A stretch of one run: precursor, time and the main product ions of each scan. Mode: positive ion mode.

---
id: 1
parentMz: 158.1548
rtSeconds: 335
Mz: [158.155, 156.035, 133.013, 105.035, 103.095, 102.092, 96.032, 78.020]
y: [100, 12, 6, 2, 5, 28, 10, 8]

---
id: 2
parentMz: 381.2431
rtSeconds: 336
Mz: [381.243, 379.231, 364.290, 363.378, 363.234, 346.258, 345.265, 342.270, 327.265, 321.233, 289.219, 269.187, 228.993, 193.088, 167.107, 154.998, 138.053, 107.085]
y: [100, 2, 1, 1, 1, 1, 1, 1, 1, 1, 1, 1, 1, 1, 1, 1, 1, 1]

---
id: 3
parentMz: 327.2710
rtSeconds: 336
Mz: [327.271, 325.268, 325.204, 312.299, 311.275, 309.266, 307.199, 293.275, 293.211, 290.999, 269.140, 267.268, 265.136, 261.021, 251.271, 251.200, 243.102, 239.959, 236.202, 227.196, 211.094, 180.118, 174.999, 173.011, 131.087, 113.026, 95.017, 77.004]
y: [100, 4, 7, 4, 5, 12, 4, 4, 6, 4, 4, 4, 4, 4, 6, 6, 6, 4, 4, 6, 4, 4, 5, 4, 4, 6, 12, 4]

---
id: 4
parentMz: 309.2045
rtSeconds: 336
Mz: [309.206, 307.262, 307.208, 292.272, 273.257, 268.199, 258.945, 253.276, 251.148, 250.189, 249.192, 247.136, 238.158, 231.140, 209.110, 207.137, 193.118, 193.085, 191.025, 181.082, 179.064, 167.069, 165.087, 146.993, 137.012, 125.018, 111.118, 106.946]
y: [68, 100, 47, 17, 15, 18, 16, 14, 15, 11, 12, 15, 17, 15, 15, 27, 16, 17, 11, 17, 24, 15, 16, 13, 12, 12, 17, 11]

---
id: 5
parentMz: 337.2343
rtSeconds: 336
Mz: [337.235, 335.332, 335.304, 335.217, 304.226, 280.131, 279.234, 277.262, 277.212, 277.184, 251.202, 250.143, 249.142, 248.171, 245.229, 237.144, 217.115, 217.081, 208.135, 183.101, 181.081, 168.044, 165.086, 159.114, 140.036, 123.122, 95.086, 87.048]
y: [100, 6, 7, 52, 5, 8, 8, 9, 12, 8, 10, 6, 5, 5, 6, 7, 6, 8, 5, 5, 7, 8, 7, 6, 6, 7, 6, 11]

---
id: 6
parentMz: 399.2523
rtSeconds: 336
Mz: [399.253, 397.324, 397.238, 383.341, 383.298, 381.327, 381.177, 379.313, 369.250, 359.267, 355.214, 350.788, 349.677, 325.215, 324.092, 321.328, 311.239, 311.201, 299.193, 295.194, 283.185, 231.117, 213.092, 199.108, 129.052, 125.027, 114.088, 112.084]
y: [68, 100, 59, 11, 14, 11, 10, 32, 10, 12, 15, 10, 10, 18, 9, 13, 9, 13, 9, 11, 11, 9, 12, 15, 10, 10, 20, 9]

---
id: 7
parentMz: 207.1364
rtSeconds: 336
Mz: [183.117, 183.019, 166.019, 151.148, 149.023, 129.057, 129.034, 113.057, 97.066]
y: [64, 56, 13, 41, 67, 54, 36, 17, 100]

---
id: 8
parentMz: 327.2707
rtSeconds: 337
Mz: [327.273, 325.290, 325.219, 311.289, 310.257, 309.172, 294.194, 293.167, 287.076, 284.189, 275.189, 267.165, 254.259, 253.289, 244.100, 243.102, 217.118, 215.102, 194.109, 187.111, 183.063, 181.058, 153.162, 139.029, 138.077, 121.105, 111.080, 95.015]
y: [100, 6, 6, 6, 5, 5, 6, 5, 5, 10, 5, 8, 7, 6, 6, 23, 5, 5, 7, 5, 6, 6, 7, 5, 7, 6, 5, 10]

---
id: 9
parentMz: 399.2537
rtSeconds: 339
Mz: [399.253, 397.329, 397.238, 380.315, 379.320, 373.144, 367.281, 365.304, 359.236, 339.188, 338.205, 311.197, 298.197, 297.148, 285.141, 283.139, 250.219, 247.010, 227.071, 188.099, 173.073, 167.061, 157.025, 145.042, 125.038, 125.020, 116.989, 114.092]
y: [94, 56, 88, 100, 82, 23, 18, 21, 17, 22, 21, 20, 18, 20, 19, 17, 19, 18, 22, 17, 19, 24, 20, 17, 19, 33, 22, 17]

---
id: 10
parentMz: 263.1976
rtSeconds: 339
Mz: [263.195, 246.230, 245.165, 241.262, 241.041, 240.122, 229.934, 229.064, 223.041, 222.192, 220.116, 220.008, 219.172, 217.206, 205.198, 199.049, 181.041, 180.025, 179.026, 161.132, 161.009, 149.958, 147.118, 111.112, 102.971, 89.938, 84.977]
y: [100, 8, 9, 4, 6, 10, 3, 11, 11, 11, 10, 7, 17, 11, 11, 7, 28, 9, 31, 8, 15, 11, 14, 7, 11, 13, 16]

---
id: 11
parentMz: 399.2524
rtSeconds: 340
Mz: [399.253, 397.325, 397.237, 380.313, 379.313, 368.795, 359.226, 358.197, 342.245, 341.166, 335.229, 329.194, 314.177, 313.131, 291.149, 283.212, 256.159, 235.142, 227.105, 185.059, 161.058, 159.070, 125.018, 123.116, 114.094, 107.086, 107.049, 105.069]
y: [100, 51, 72, 19, 59, 14, 10, 13, 10, 10, 11, 26, 13, 11, 12, 13, 13, 14, 11, 15, 12, 10, 16, 9, 9, 12, 13, 17]

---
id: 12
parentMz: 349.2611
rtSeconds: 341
Mz: [349.263, 347.222, 347.186, 333.208, 331.198, 329.288, 307.212, 301.224, 295.235, 294.271, 265.206, 262.132, 257.116, 248.076, 240.118, 239.117, 235.131, 208.111, 195.057, 171.014, 139.039, 137.011, 125.014, 121.105, 121.011, 113.095, 111.139, 95.085]
y: [82, 25, 38, 29, 17, 25, 100, 23, 20, 16, 16, 18, 25, 20, 17, 19, 22, 26, 31, 75, 19, 27, 18, 18, 33, 17, 19, 38]

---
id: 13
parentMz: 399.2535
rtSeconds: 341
Mz: [399.253, 397.323, 397.239, 388.263, 383.201, 380.322, 380.273, 379.311, 360.265, 353.163, 341.254, 327.189, 323.276, 314.256, 311.198, 277.214, 267.194, 263.245, 214.985, 210.127, 200.198, 195.069, 168.079, 163.092, 145.017, 125.020, 114.087, 97.104]
y: [100, 54, 83, 9, 9, 21, 10, 61, 9, 9, 14, 10, 11, 10, 23, 10, 10, 11, 9, 15, 9, 11, 9, 14, 12, 33, 11, 10]

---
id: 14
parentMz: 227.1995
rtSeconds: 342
Mz: [227.198, 209.194, 209.145, 198.129, 191.174, 191.138, 183.106, 179.116, 170.161, 168.085, 165.102, 158.101, 139.031, 130.099, 123.115, 109.104, 99.080, 97.104, 87.075]
y: [100, 8, 7, 9, 5, 7, 2, 11, 7, 14, 12, 13, 11, 11, 10, 15, 8, 10, 14]

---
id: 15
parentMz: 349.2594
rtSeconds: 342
Mz: [347.250, 347.187, 345.169, 331.305, 330.983, 330.297, 329.301, 308.212, 308.167, 307.210, 306.060, 303.194, 299.208, 291.194, 289.182, 277.219, 269.250, 239.123, 221.158, 194.099, 191.102, 191.023, 185.113, 177.094, 171.014, 151.100, 117.066, 94.063]
y: [25, 89, 22, 26, 23, 20, 31, 49, 19, 100, 21, 23, 22, 28, 30, 19, 20, 32, 23, 19, 27, 19, 25, 24, 38, 25, 23, 28]

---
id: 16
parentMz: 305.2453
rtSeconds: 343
Mz: [305.247, 287.218, 283.108, 269.129, 268.282, 263.181, 260.073, 239.108, 237.162, 224.114, 221.920, 207.095, 206.135, 203.140, 194.141, 183.059, 181.082, 171.023, 155.015, 153.010, 145.103, 125.061, 123.114, 114.063, 107.088, 99.083, 97.066, 85.029]
y: [100, 4, 5, 6, 4, 7, 5, 5, 5, 5, 5, 5, 4, 5, 5, 5, 4, 6, 6, 4, 6, 5, 4, 6, 9, 8, 5, 5]

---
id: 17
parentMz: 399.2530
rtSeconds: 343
Mz: [399.255, 397.366, 397.320, 397.222, 380.323, 379.409, 379.313, 366.808, 359.153, 341.256, 331.184, 325.226, 323.238, 312.176, 311.234, 311.201, 300.179, 297.146, 278.235, 243.106, 241.119, 241.086, 210.120, 168.077, 145.042, 143.012, 125.022, 101.072]
y: [100, 15, 82, 43, 24, 15, 22, 15, 15, 15, 14, 21, 16, 15, 15, 38, 14, 14, 18, 23, 14, 16, 19, 19, 15, 16, 21, 21]

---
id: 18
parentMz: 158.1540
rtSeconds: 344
Mz: [158.154, 156.032, 152.018, 151.031, 133.137, 133.016, 126.062, 117.053, 116.001, 115.031, 102.094, 96.043, 83.083]
y: [100, 12, 8, 12, 2, 17, 13, 13, 12, 10, 14, 12, 9]

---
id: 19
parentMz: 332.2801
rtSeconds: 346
Mz: [310.721, 299.233, 295.261, 289.029, 288.290, 279.236, 261.205, 235.172, 230.992, 221.185, 201.146, 198.204, 153.095, 149.092, 149.061, 149.011, 147.119, 137.134, 127.124, 125.095, 123.085, 113.094, 113.064, 109.104, 109.063, 99.045, 95.017, 81.030]
y: [53, 52, 43, 44, 47, 50, 42, 46, 43, 49, 49, 48, 49, 44, 100, 46, 51, 46, 61, 46, 49, 52, 44, 56, 43, 56, 47, 46]

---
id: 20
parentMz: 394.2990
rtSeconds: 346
Mz: [379.314, 377.301, 359.249, 353.170, 342.255, 341.246, 323.241, 314.068, 285.195, 284.696, 244.110, 243.174, 238.153, 236.217, 215.141, 201.124, 201.096, 185.154, 184.955, 173.071, 171.124, 145.044, 143.112, 125.094, 114.094, 95.016, 91.019, 85.095]
y: [59, 44, 38, 41, 46, 100, 36, 77, 43, 42, 31, 38, 47, 41, 38, 38, 54, 54, 35, 46, 49, 41, 34, 36, 31, 41, 31, 33]

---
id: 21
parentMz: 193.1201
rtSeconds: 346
Mz: [193.121, 175.141, 175.095, 160.081, 153.039, 133.019, 117.022, 116.968, 115.008, 111.120, 103.073, 99.013]
y: [100, 14, 34, 29, 17, 24, 10, 14, 17, 22, 19, 15]

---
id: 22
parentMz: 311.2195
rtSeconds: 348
Mz: [311.216, 309.205, 295.189, 293.215, 291.261, 277.208, 275.205, 253.094, 251.201, 239.156, 237.118, 214.131, 207.136, 203.177, 193.169, 191.109, 189.141, 181.111, 174.119, 153.014, 149.130, 139.031, 111.083, 109.101, 107.086, 100.078, 99.044, 74.999]
y: [81, 100, 36, 42, 46, 41, 75, 46, 67, 47, 50, 49, 56, 34, 50, 40, 40, 37, 37, 49, 44, 36, 37, 43, 43, 50, 46, 38]

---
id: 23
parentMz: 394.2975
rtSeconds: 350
Mz: [379.307, 377.343, 376.120, 375.260, 367.265, 365.768, 365.266, 341.252, 341.214, 325.144, 323.244, 291.190, 272.212, 250.228, 245.128, 226.212, 221.022, 211.114, 202.088, 201.098, 200.114, 185.122, 172.112, 157.087, 123.133, 121.101, 115.099, 113.027]
y: [96, 38, 37, 40, 40, 33, 65, 72, 40, 40, 100, 33, 33, 44, 49, 38, 31, 37, 34, 52, 35, 33, 30, 34, 31, 49, 32, 30]

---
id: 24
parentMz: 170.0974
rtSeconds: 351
Mz: [170.097, 135.116, 130.060, 120.058, 116.993, 111.080, 95.084, 89.031]
y: [100, 12, 19, 15, 15, 11, 15, 4]

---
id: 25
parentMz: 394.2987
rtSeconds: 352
Mz: [379.308, 375.896, 365.261, 360.265, 358.257, 353.285, 351.029, 342.244, 341.251, 337.235, 332.297, 323.237, 314.177, 291.192, 288.218, 270.200, 265.143, 259.213, 251.232, 231.142, 229.134, 180.148, 175.080, 171.081, 169.161, 145.039, 137.100, 127.114]
y: [66, 29, 26, 27, 34, 35, 41, 41, 41, 29, 39, 100, 28, 57, 27, 29, 36, 26, 38, 31, 48, 32, 38, 30, 34, 34, 31, 30]

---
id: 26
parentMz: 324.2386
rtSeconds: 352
Mz: [322.346, 322.275, 322.240, 309.227, 308.218, 307.271, 307.213, 293.201, 291.190, 284.202, 284.160, 281.126, 265.215, 263.195, 257.077, 245.069, 239.114, 225.190, 223.128, 205.110, 202.112, 196.110, 180.126, 177.162, 164.081, 163.073, 137.092, 113.026]
y: [65, 21, 100, 31, 49, 52, 72, 26, 25, 32, 22, 23, 24, 24, 22, 25, 79, 20, 21, 22, 20, 20, 24, 23, 24, 22, 23, 24]

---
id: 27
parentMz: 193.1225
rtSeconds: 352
Mz: [193.121, 175.090, 165.163, 163.037, 153.076, 151.029, 137.135, 137.061, 135.101, 133.017, 117.019, 101.061]
y: [100, 8, 14, 17, 12, 15, 23, 17, 19, 18, 8, 12]

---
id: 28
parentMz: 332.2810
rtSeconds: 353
Mz: [313.307, 291.260, 279.232, 272.219, 239.112, 235.198, 233.164, 221.229, 221.186, 219.208, 206.205, 197.187, 197.153, 163.146, 151.109, 135.117, 125.137, 124.119, 115.079, 113.079, 113.061, 101.061, 99.042, 97.064, 95.084, 95.042, 95.017, 81.072]
y: [39, 33, 100, 42, 32, 31, 38, 33, 38, 56, 35, 38, 40, 35, 54, 34, 64, 37, 38, 46, 36, 88, 33, 34, 66, 44, 42, 30]

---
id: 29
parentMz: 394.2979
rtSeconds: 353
Mz: [392.249, 380.309, 379.314, 359.248, 353.280, 343.265, 341.244, 313.228, 304.228, 292.953, 281.207, 267.265, 256.170, 245.216, 229.165, 229.125, 225.149, 217.189, 202.097, 199.074, 187.121, 170.129, 145.046, 123.117, 122.094, 121.098, 115.074, 95.018]
y: [30, 29, 71, 25, 29, 20, 23, 22, 28, 21, 25, 20, 20, 20, 24, 20, 21, 23, 22, 23, 29, 21, 26, 22, 21, 20, 30, 100]

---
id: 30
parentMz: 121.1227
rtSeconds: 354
Mz: [121.122, 104.113, 103.112, 94.068, 79.075]
y: [100, 14, 78, 10, 25]

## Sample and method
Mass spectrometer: maXis
Sample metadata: method: C18 reverse phase, ESI positive, maXis; run type: blank
Project: Shiseido skin samples
Accession: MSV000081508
